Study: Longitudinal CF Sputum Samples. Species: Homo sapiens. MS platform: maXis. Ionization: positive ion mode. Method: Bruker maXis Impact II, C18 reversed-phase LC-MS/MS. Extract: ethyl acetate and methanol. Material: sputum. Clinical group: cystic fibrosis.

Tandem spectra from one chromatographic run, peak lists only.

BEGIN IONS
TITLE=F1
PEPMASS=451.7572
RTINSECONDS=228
449.2423 5
417.2454 5
402.2306 4
401.2294 14
384.2014 7
373.2355 6
356.2036 2
352.1982 4
351.6993 13
342.6938 3
302.1710 11
293.1580 5
288.2003 2
281.1100 2
279.1565 4
270.1552 2
255.1655 3
254.1616 23
249.1222 2
238.1343 2
237.1339 11
230.0794 6
205.1153 4
202.0809 2
201.1226 9
195.1094 4
185.0969 5
175.1291 2
174.1305 8
173.1273 100
157.0956 2
128.1043 4
120.0792 7
118.0840 3
113.0672 2
86.0946 9
END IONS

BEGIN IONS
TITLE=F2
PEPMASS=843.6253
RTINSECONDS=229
843.6238 100
841.4083 5
840.4625 4
839.4749 5
830.5549 3
830.2833 3
774.3495 4
731.8939 4
644.2718 5
643.2475 12
572.2147 12
501.1770 5
483.2846 4
474.2369 4
473.1838 5
460.2490 3
459.2449 11
444.7813 3
441.2061 4
245.1894 3
233.1472 4
229.1528 6
228.1336 4
215.1354 4
END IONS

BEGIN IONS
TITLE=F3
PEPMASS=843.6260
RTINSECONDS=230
843.6244 100
841.4279 2
840.9191 2
840.4805 2
840.3917 2
839.8855 3
835.9504 2
689.3030 2
643.2525 2
615.2507 2
608.2671 2
588.2823 2
572.2149 5
501.1846 3
473.2215 2
396.1682 2
388.0938 2
267.1311 2
229.1572 3
END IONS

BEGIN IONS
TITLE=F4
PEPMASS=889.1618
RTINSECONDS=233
889.1532 4
887.4681 5
887.3875 7
886.6187 6
886.4490 3
885.4838 7
882.1246 4
877.7416 3
877.6394 4
877.3990 3
872.6245 4
870.6373 3
866.3995 5
861.6498 3
860.8775 5
850.3414 3
845.4020 5
844.8816 3
844.6246 12
844.3708 23
844.1294 46
844.0613 4
843.8732 66
843.7426 6
843.6237 100
843.3799 68
843.1281 45
842.6320 3
826.0632 3
757.3690 5
743.9182 4
659.3100 4
656.8386 3
637.2986 3
471.2756 3
415.2163 4
END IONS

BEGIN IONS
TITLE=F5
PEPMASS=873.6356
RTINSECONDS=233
873.6340 8
872.1312 100
871.8799 64
871.4091 3
871.3808 2
871.1060 4
870.8909 2
870.6247 3
870.3899 4
870.1293 3
843.6228 2
END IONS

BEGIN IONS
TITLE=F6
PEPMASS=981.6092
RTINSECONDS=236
981.6078 100
979.4951 2
978.4928 1
977.9059 1
948.9691 2
922.0077 2
889.6134 2
882.1192 1
869.8519 1
864.3972 1
862.1466 2
861.8748 2
861.6405 3
861.3917 3
860.8956 1
858.7496 2
856.9146 1
852.2498 2
852.0988 1
844.1323 2
843.6409 4
843.4075 1
819.3466 3
811.3858 2
771.4261 1
573.2195 1
539.2503 3
487.2477 1
471.2259 1
470.2742 1
445.2405 1
289.1241 1
245.0972 2
215.1394 1
201.1077 2
116.0698 1
END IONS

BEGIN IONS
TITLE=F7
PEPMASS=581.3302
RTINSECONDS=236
581.3269 100
579.7472 24
575.6581 12
548.2725 12
538.3068 11
517.3400 23
498.2790 10
497.3627 38
496.3623 89
491.3053 11
487.2585 26
486.2588 45
482.7994 11
447.2819 27
446.7828 30
397.2050 14
390.7445 18
390.2451 30
386.1736 13
383.2746 10
376.2373 10
284.1214 35
267.1776 9
263.1361 9
243.1335 10
233.1480 22
231.1010 10
226.1147 13
215.1364 13
203.1380 63
201.1188 9
187.1055 16
186.1253 12
129.0995 13
102.0507 12
86.0947 19
END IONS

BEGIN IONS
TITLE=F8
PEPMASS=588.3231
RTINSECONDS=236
588.3214 31
584.9854 9
575.3412 9
573.3344 40
557.3062 14
529.7782 11
515.7849 9
504.2429 19
460.2487 29
458.2655 9
457.2685 19
456.2430 9
360.2158 8
358.2691 17
344.1801 51
343.1586 9
329.1938 9
328.1878 9
302.1370 8
286.1745 14
263.1382 12
262.1711 9
261.1578 41
243.1356 9
233.1633 100
231.1021 17
229.1562 20
229.1227 16
227.1729 22
215.1347 23
214.1173 12
201.1239 8
199.1797 11
129.1008 17
120.0794 70
86.0946 16
END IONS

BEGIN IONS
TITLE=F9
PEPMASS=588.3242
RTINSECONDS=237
588.3298 38
586.7836 7
576.3193 9
575.3260 8
574.3372 8
573.3360 35
529.7922 8
521.2682 7
516.2811 13
515.7900 10
514.7913 7
494.7738 7
494.2755 7
460.2503 36
458.2565 10
457.2621 11
456.2392 6
391.2081 6
356.2146 6
345.1651 9
344.1820 31
344.1500 9
343.1621 9
263.1336 7
261.1573 45
243.1437 10
234.1708 14
233.1628 100
231.0993 15
229.1539 20
227.1729 16
215.1363 9
199.1792 9
187.1062 7
120.0786 42
86.0926 7
END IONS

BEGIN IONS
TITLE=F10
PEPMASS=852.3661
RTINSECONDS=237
852.3658 100
850.4355 18
850.3667 7
850.0289 7
849.6115 5
848.7690 5
848.3925 9
845.9014 4
844.3453 10
843.8687 8
843.6670 5
843.6113 12
843.3820 17
843.1382 9
831.8110 5
807.9991 11
762.3611 5
762.3107 5
735.7297 5
714.2593 5
683.2331 5
652.2551 5
626.3265 5
580.7594 5
557.7405 5
529.5820 5
473.2346 5
411.2650 5
289.1612 5
229.1601 6
215.1398 10
168.0602 5
END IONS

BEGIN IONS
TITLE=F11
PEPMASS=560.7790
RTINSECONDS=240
511.2508 9
498.2366 10
497.2339 28
494.2337 7
493.2308 20
480.2095 8
469.2423 7
400.2182 6
400.1774 6
399.1732 14
398.1676 76
381.1487 16
380.1456 94
370.1715 11
301.1129 6
288.1349 10
287.1345 27
285.1533 7
270.1042 10
269.1209 10
252.1051 11
251.1018 64
243.1346 7
231.1691 29
224.1110 14
223.1066 100
215.1378 8
213.0891 6
201.1219 8
186.0870 9
185.0892 6
166.0845 10
136.0740 6
132.1008 25
120.0776 9
86.0948 10
END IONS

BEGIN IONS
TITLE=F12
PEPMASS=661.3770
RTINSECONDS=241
473.2496 3
472.2579 3
447.2509 6
446.2378 22
418.2425 9
416.2571 4
415.2513 16
401.2181 5
362.2069 25
300.1745 18
299.1702 100
298.1763 6
281.1581 3
280.1633 5
276.1327 7
273.1620 3
272.1792 4
271.1754 8
248.1378 6
245.1265 4
242.1502 5
231.1699 5
231.1106 5
230.1291 5
217.1390 4
216.1419 9
215.1381 82
188.1364 7
185.0885 5
172.1168 3
171.1105 21
155.0829 3
143.1164 19
136.0738 4
120.0786 4
101.0693 23
END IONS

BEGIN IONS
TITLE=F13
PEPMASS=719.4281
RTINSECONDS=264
719.4274 48
717.4186 12
717.3706 10
711.4087 10
602.3277 10
573.3190 10
572.3210 17
571.3269 100
570.3599 17
555.3035 10
554.2947 16
543.3290 19
489.2703 10
473.3052 11
473.2637 17
472.2601 65
471.3085 13
459.2457 10
458.2438 24
455.2315 13
444.2653 18
440.2807 28
434.2814 10
413.2306 12
360.1792 21
359.1733 79
358.2137 11
342.2143 11
341.2151 17
313.2300 10
293.1147 14
246.0887 21
229.1519 37
215.1382 16
173.1251 11
86.0941 11
END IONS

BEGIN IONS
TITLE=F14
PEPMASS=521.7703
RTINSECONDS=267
518.9622 8
512.7775 10
498.1716 8
492.2334 7
487.2396 7
481.2913 7
449.2945 8
442.4894 8
433.2536 9
433.1451 8
424.9751 15
424.4789 8
417.2669 14
412.1827 7
386.9800 8
382.2206 9
378.1343 7
376.2159 9
375.1821 10
339.1131 7
321.1212 9
279.1635 15
270.1242 9
264.1419 7
263.1378 100
259.1100 10
245.1281 15
236.0882 9
217.1323 18
213.0990 9
201.1225 8
199.1782 8
136.0798 7
121.0842 12
120.0787 45
86.0925 8
END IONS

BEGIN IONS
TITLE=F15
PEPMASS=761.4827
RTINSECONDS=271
761.4785 100
758.3835 9
758.2715 8
757.8256 7
757.5837 7
752.4742 15
750.1363 7
743.1539 7
731.1790 7
711.1886 9
710.3153 7
708.7550 8
696.4348 12
696.3209 7
685.7282 9
670.3776 7
654.4100 12
647.3143 7
646.4396 7
645.4169 9
615.3738 7
611.3994 24
610.8946 24
585.8365 8
545.8602 9
513.3405 21
503.2187 8
454.2823 7
381.2002 10
302.1714 33
229.1597 8
216.1384 10
215.1388 36
187.1407 24
121.0275 8
120.0782 9
END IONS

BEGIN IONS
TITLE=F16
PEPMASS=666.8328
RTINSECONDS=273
663.2725 9
636.8347 10
615.2831 9
601.2915 9
597.2780 9
592.3918 9
591.3431 27
588.7984 9
588.2853 10
587.3153 9
572.2981 10
571.3111 13
569.2832 11
561.2748 14
509.2575 14
495.6866 10
488.2447 16
445.2720 10
443.2479 32
429.2861 11
428.2780 16
425.3134 13
359.1703 15
344.1963 10
341.1477 9
260.1918 14
259.1057 11
230.1224 10
213.0841 38
212.1077 15
201.1219 29
187.1064 10
173.1275 100
120.0779 10
104.0526 9
86.0944 11
END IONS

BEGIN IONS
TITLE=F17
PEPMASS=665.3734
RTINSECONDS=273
657.8503 11
645.3599 15
622.3647 10
615.2884 17
593.3336 11
591.3483 22
589.2928 10
587.3307 27
587.2800 12
576.2659 10
540.3016 15
497.3012 9
460.2605 12
455.3861 10
444.2560 16
443.2519 18
442.2679 23
442.0992 10
429.2970 14
428.2877 28
376.1726 10
375.1734 10
327.1295 10
288.1601 12
284.1544 11
282.1821 16
231.1732 11
230.1121 10
223.1085 13
213.0845 20
202.0810 14
201.1207 63
173.1256 100
169.0924 12
120.0841 19
101.0787 10
END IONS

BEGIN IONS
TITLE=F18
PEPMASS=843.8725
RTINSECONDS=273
843.8724 65
841.7193 17
840.4477 37
839.4587 29
834.4316 26
833.9426 20
810.4493 18
810.3812 18
809.7998 18
760.9166 21
760.3967 67
759.9092 48
727.4752 20
703.8698 24
703.6609 26
703.3561 26
697.3870 19
692.3734 18
689.3550 24
680.3376 27
661.3134 20
647.3467 19
600.3225 23
577.2999 21
576.2943 21
528.7662 21
477.2302 31
470.2865 19
444.2421 18
429.2780 17
400.1882 19
382.2327 23
276.1355 100
217.0883 26
173.0984 22
120.0819 21
END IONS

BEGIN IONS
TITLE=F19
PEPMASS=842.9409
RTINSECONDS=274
842.9426 100
840.7759 6
840.4684 7
839.7050 5
839.4390 4
833.9548 8
833.4369 5
769.2552 4
768.9747 4
768.9185 4
761.9025 9
761.4113 6
760.8904 10
760.3969 12
759.8951 9
750.9072 5
744.0026 4
704.8892 7
703.8510 5
703.3612 7
680.3370 5
663.3344 4
629.8171 4
622.3304 5
616.8090 4
593.8013 5
537.2845 7
536.3043 4
477.2361 4
389.2202 9
279.1737 12
276.1303 16
234.1577 5
166.0824 10
159.0843 4
120.0798 8
END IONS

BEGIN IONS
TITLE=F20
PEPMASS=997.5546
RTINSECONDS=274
997.5529 100
995.5325 5
995.1797 7
994.9044 5
994.5333 7
970.3320 5
958.8898 5
954.5170 8
950.8500 8
950.3790 5
941.4288 5
928.4271 8
928.2097 8
922.0572 8
921.9978 13
915.1848 5
905.4708 7
897.0272 6
893.1884 5
887.9487 11
885.7805 5
884.6166 6
854.4391 5
831.9554 6
783.2142 5
773.4410 6
748.7053 5
615.2767 7
614.9067 5
574.2803 5
573.8036 6
440.2182 6
428.2942 5
357.2205 7
209.1150 6
171.1030 6
END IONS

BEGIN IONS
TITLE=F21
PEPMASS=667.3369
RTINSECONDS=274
665.7098 6
665.3638 11
665.0354 8
659.7031 5
659.3633 7
645.8347 6
645.3450 5
631.3483 4
592.3486 15
591.3522 30
590.2954 4
588.7909 11
585.3356 4
545.7776 4
545.2789 5
443.2516 4
429.2916 10
428.2874 32
409.2611 5
332.1638 4
331.2292 4
288.1547 10
282.1763 5
270.1463 6
263.0990 5
261.1214 4
260.1928 5
254.1883 4
229.1143 4
202.1244 8
201.1226 42
174.1292 10
173.1265 100
169.0966 4
136.0747 4
86.0966 6
END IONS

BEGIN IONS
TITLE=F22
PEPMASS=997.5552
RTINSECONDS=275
997.5524 100
995.9389 5
995.5087 4
995.0099 4
980.5061 5
972.4291 4
966.5709 4
958.8451 5
947.8766 4
944.1115 4
924.4785 4
922.0237 10
901.6182 5
877.4151 5
842.6767 5
838.7051 5
832.7579 4
818.5613 4
802.8563 5
764.8541 4
750.3570 4
709.5689 5
708.2176 3
646.7959 5
618.3395 3
589.3400 4
541.3351 4
526.2881 6
480.2335 4
474.2812 5
395.2372 4
366.1334 4
323.1847 4
159.0901 4
118.0866 6
104.0519 4
END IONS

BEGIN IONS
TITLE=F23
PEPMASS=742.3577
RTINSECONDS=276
742.3566 100
740.3588 21
738.4101 23
734.1438 25
733.8506 26
724.7657 23
723.1569 39
722.9470 47
722.7526 26
714.7407 23
702.4902 25
692.2830 26
689.1103 19
681.3744 21
677.6620 39
677.3950 20
650.7286 20
579.2429 33
565.3155 23
564.3198 33
538.8012 23
512.3050 20
462.1742 26
444.7479 20
441.2323 26
438.1824 23
384.7228 21
333.1199 30
283.1936 22
246.0895 52
199.1452 32
183.1716 22
132.0987 20
129.0994 23
120.0774 29
86.0938 28
END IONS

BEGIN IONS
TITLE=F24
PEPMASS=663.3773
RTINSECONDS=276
659.6918 4
659.3613 5
645.3471 8
636.3342 9
601.8426 3
592.3516 7
591.3512 21
589.2955 6
588.7964 11
580.3131 4
579.7783 4
473.2502 4
458.2424 3
445.2462 6
429.2868 7
428.2853 22
414.2561 3
332.1654 4
288.1533 8
279.1303 4
270.1532 3
263.1045 4
260.1958 10
249.1164 5
202.1261 3
201.1235 40
174.1288 8
173.1284 100
147.1136 10
136.0737 8
86.0949 7
END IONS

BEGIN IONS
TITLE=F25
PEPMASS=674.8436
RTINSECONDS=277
674.8486 10
672.7102 8
668.9875 6
655.3515 7
654.3427 15
639.1847 8
637.3212 6
627.3497 5
611.8130 6
603.2762 5
592.8090 6
564.3192 5
541.2584 7
524.7520 5
499.7351 6
485.2959 5
440.3243 6
433.2056 7
427.2267 7
415.1950 6
394.1953 5
312.1900 5
303.1636 5
302.1773 11
284.1613 9
264.1409 9
263.1374 100
249.1585 6
246.0935 5
235.1147 5
229.1610 10
227.1494 5
201.1210 12
173.1265 13
136.0743 11
86.0943 5
END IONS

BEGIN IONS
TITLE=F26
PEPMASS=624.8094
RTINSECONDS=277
623.0391 19
622.3748 4
622.0285 100
618.7904 4
615.2870 4
610.4092 4
608.3940 5
607.3220 3
591.8641 4
570.3516 6
566.0898 4
565.8409 3
557.9811 4
554.2911 3
553.2742 4
529.2070 9
487.7949 4
464.2445 3
386.6667 3
385.1830 5
384.2045 3
329.1871 3
328.1945 6
302.1611 5
261.1425 4
249.1122 4
248.1211 8
247.1107 84
215.1388 4
213.1581 7
187.1451 4
185.1624 13
157.0947 4
120.0803 6
86.0941 14
END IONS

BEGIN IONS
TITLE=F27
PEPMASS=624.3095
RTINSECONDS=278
624.3109 13
622.3937 4
622.0323 100
619.1246 5
616.2892 3
602.3250 3
595.3787 4
589.6179 4
568.2443 3
561.8789 4
559.2987 3
544.7662 3
508.1594 4
497.3199 4
472.9377 3
471.1883 4
444.7229 3
435.0277 3
415.1771 4
392.2545 3
346.2140 5
326.2477 4
299.1086 4
269.1435 3
261.1720 3
247.1123 37
221.1405 3
217.1443 3
215.1379 8
213.1567 11
190.0860 3
187.1409 10
185.1675 7
121.0868 4
END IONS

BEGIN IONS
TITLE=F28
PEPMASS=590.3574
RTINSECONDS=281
531.8322 9
510.2741 9
509.2712 29
492.2379 9
475.2661 8
443.2655 16
442.2651 98
441.2724 29
440.2885 34
438.2667 10
426.2412 10
425.2410 19
417.7534 12
379.2375 8
344.2070 15
343.2148 16
342.2032 100
341.2183 85
327.2039 10
325.1852 59
324.1939 10
313.2195 28
298.1773 14
297.1837 9
280.1615 23
231.1703 36
230.1196 8
229.1163 48
228.1329 37
212.1020 51
201.1382 8
201.1187 13
200.1369 43
184.1063 8
167.0788 11
86.0927 16
END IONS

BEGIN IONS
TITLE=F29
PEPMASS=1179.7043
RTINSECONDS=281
1179.7155 100
1164.1512 6
1161.7178 5
1098.1182 4
1083.8507 6
1059.2484 5
1043.6331 7
1038.7295 5
1023.9203 5
951.5923 6
918.6865 4
882.4331 7
838.5125 5
794.9813 6
764.7314 5
746.3887 5
741.4310 8
740.4439 11
739.5070 5
739.4339 64
739.2681 5
738.4546 14
737.4703 19
737.4280 6
721.4194 7
720.4183 8
709.4717 4
622.3417 6
605.3398 4
443.2766 11
442.2666 15
441.2810 14
360.8155 5
343.2141 5
233.1448 5
212.0887 5
END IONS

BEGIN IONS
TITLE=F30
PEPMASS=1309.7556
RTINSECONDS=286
1309.7578 100
1306.7234 5
1305.6682 6
1293.6215 6
1192.6895 5
1189.3712 5
1183.8928 5
1175.6199 4
1162.5288 4
1151.0203 5
1148.1807 4
1140.7865 6
1108.5371 6
1078.5209 5
891.8812 5
870.5032 4
869.4843 5
868.4905 9
855.2781 5
851.4666 6
741.4934 5
740.4635 19
740.4353 13
739.4297 41
707.2776 4
705.3102 7
668.3569 5
611.3228 5
555.3525 5
473.2596 5
442.2856 5
441.3014 5
410.2148 4
359.1671 6
185.0784 4
61.9510 4
END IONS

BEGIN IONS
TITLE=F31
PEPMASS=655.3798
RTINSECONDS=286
623.3596 8
622.3537 28
573.3311 8
572.3273 31
571.3229 85
555.3425 9
554.2994 18
543.3336 23
526.3055 8
510.2779 8
509.2737 27
473.2615 15
472.2582 80
459.2451 10
458.2445 33
455.2309 9
444.2640 13
443.2698 23
442.2662 100
441.2878 8
440.2877 22
430.2487 8
425.2347 17
379.2320 9
360.1761 15
359.1740 94
345.1598 8
341.2174 16
325.1871 34
247.0927 8
246.0881 54
231.1681 11
228.1313 9
227.1755 14
212.1004 28
200.1382 10
END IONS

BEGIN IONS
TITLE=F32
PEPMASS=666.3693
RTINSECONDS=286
666.3673 96
622.3454 12
594.3320 15
593.3045 14
572.3837 18
572.3291 17
571.3241 100
570.3126 10
554.2910 21
544.3403 12
543.3234 17
509.2657 11
472.2553 63
458.2361 14
455.2536 11
444.2648 18
443.2726 12
442.2637 60
440.2763 11
360.1733 33
359.1743 63
341.2090 22
325.1871 13
280.1631 12
248.0892 15
247.0922 12
246.0911 61
229.1510 11
218.0945 13
212.1019 22
201.1167 11
199.1753 18
173.1284 11
120.0782 15
110.0710 18
104.0521 15
END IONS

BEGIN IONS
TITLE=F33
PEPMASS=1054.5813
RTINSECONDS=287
1054.5811 100
950.9580 5
924.4833 19
923.5877 6
923.4852 31
921.9965 5
918.7320 6
896.5017 7
895.4897 6
877.0573 5
824.4232 10
778.4356 6
762.4267 5
761.4283 28
760.4222 54
732.4153 11
689.2982 5
661.3682 7
648.3475 7
637.3705 5
632.3792 5
631.3778 28
619.3660 5
603.3792 13
586.3578 6
537.2831 6
532.3101 8
519.2984 10
518.2935 41
490.2987 16
449.2688 5
419.2256 9
413.2317 6
406.2384 6
405.2079 10
355.2353 8
END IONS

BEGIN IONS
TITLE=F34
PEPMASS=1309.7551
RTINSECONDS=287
1309.7552 100
1307.7036 2
1306.7639 5
1306.7006 6
1303.6698 2
1289.2369 3
1236.9492 2
1201.5084 2
1193.7013 2
1148.8412 3
1144.5417 2
1093.0692 2
1072.9989 2
1063.5725 2
934.4805 2
904.9882 2
870.4830 3
869.5101 5
868.4982 13
832.8003 2
818.3661 3
740.4729 5
740.4293 8
739.4383 36
736.3906 3
571.3142 7
544.3462 3
442.2690 2
440.2851 2
394.2184 3
314.1690 2
313.2244 3
311.0645 3
307.1552 3
274.0890 2
140.0648 3
END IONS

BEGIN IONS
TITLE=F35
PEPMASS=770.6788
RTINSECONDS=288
763.9171 15
752.4344 15
747.4572 14
746.4451 18
744.9342 14
744.4429 19
741.4036 14
733.8781 12
706.0499 16
688.3868 13
687.8926 13
687.4008 24
638.3635 29
637.8644 25
633.3669 15
621.3521 13
610.8312 12
610.3298 26
609.8265 48
609.3289 100
600.3187 23
573.3102 12
572.3192 14
549.7911 13
539.6391 14
478.2644 28
477.2639 87
401.1856 16
345.1620 13
312.2021 12
267.1314 29
236.1013 20
217.1259 13
215.1362 16
183.1483 14
120.0774 94
END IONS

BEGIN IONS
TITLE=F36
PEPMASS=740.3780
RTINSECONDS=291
738.4434 55
737.9106 73
737.4062 60
736.9113 53
731.5594 67
722.7473 100
715.4619 55
714.5542 76
684.5709 73
668.8480 62
650.8694 72
644.0251 71
621.6874 61
585.0309 53
530.9305 73
520.2790 59
506.9908 69
505.2561 66
484.3106 64
483.2697 73
415.7126 58
363.1973 59
346.1678 74
340.1544 54
330.2000 81
274.1547 55
233.1584 64
221.0765 68
213.1571 65
211.1433 76
198.1631 56
183.1522 84
173.1318 79
169.0955 54
159.0933 69
143.1215 55
END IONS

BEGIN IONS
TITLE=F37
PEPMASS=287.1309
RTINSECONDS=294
219.0112 2
203.0432 9
202.0497 17
201.0460 35
199.0298 5
194.0721 4
193.0397 3
183.0751 7
168.9479 3
167.0822 20
166.0755 100
165.0696 66
158.0884 3
154.0094 3
149.9912 3
140.0590 2
110.0674 3
END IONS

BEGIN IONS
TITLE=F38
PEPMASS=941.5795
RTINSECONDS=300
941.5776 100
938.0670 17
938.0312 16
936.5769 21
936.4893 18
934.4016 18
928.4554 17
883.1235 16
852.0013 16
846.4325 16
835.9815 20
815.1664 21
793.1932 17
792.9590 14
790.5839 16
788.8177 19
788.3426 23
777.9418 15
745.7005 15
745.3013 17
744.3562 25
743.4360 16
669.5226 18
658.6981 19
645.5460 15
641.3503 14
636.3999 25
588.1396 15
583.3683 16
577.7714 16
575.2929 19
568.2411 15
527.2831 15
443.2851 22
229.1176 19
211.0991 20
END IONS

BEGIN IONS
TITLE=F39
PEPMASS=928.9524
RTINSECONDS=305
928.9589 100
927.1172 7
926.4979 8
925.8326 8
925.0958 10
925.0083 8
921.7208 11
919.9473 13
911.4169 7
894.8324 10
893.6873 7
862.5032 7
836.4498 8
827.7458 8
824.8399 7
808.9041 8
797.2687 9
743.9528 10
712.2584 7
697.8777 9
688.2482 9
652.2892 8
633.7055 9
607.3323 7
564.3093 10
553.2956 7
538.1880 7
524.4369 7
483.3031 7
403.0742 7
373.2050 13
282.1879 7
242.1483 7
159.0876 10
136.0788 9
86.0903 11
END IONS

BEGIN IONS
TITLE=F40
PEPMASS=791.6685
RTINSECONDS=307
789.7501 15
789.5354 10
787.6735 8
781.1201 14
752.6189 7
741.1270 9
738.3628 9
702.3727 7
662.8576 8
658.4683 7
657.3552 8
653.5282 7
649.7327 8
638.4711 8
620.3623 7
619.5420 13
618.9019 8
607.5593 18
606.5546 40
605.5477 100
604.5524 9
603.5293 12
591.3024 8
589.2702 10
528.9664 8
521.6476 11
494.4044 7
491.9630 9
451.2231 8
417.2188 8
358.1638 7
355.2957 7
352.2750 7
350.1571 9
216.0953 8
184.0704 8
END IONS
